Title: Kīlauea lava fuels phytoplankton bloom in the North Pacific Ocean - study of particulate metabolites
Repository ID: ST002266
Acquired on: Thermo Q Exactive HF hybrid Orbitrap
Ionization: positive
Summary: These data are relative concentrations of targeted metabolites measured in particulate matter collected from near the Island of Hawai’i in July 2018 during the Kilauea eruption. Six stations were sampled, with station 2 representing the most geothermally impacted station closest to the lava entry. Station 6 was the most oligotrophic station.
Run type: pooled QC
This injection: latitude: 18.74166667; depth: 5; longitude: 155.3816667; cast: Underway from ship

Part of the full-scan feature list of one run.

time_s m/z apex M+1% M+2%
646 122.547 1.5e7 - -
657 313.143 2.5e6 20 2
657 149.023 1.5e6 7 -
685 214.090 3.6e7 11 4
685 118.065 8.7e6 8 -
685 188.062 2.4e6 17 -
685 158.027 1.5e6 6 4
685 171.149 1.3e6 8 -
685 208.575 1.1e6 18 -
685 141.000 9.3e5 6 5
693 198.011 2.2e6 - -
703 270.279 1.3e6 18 2
715 425.287 1.3e6 23 3
736 271.274 9.1e5 17 -
785 338.342 1.2e6 22 3
866 537.536 1.7e6 35 7
887 565.567 1.5e6 37 8
894 663.454 1.3e6 43 10
1077 144.982 2.4e7 4 45
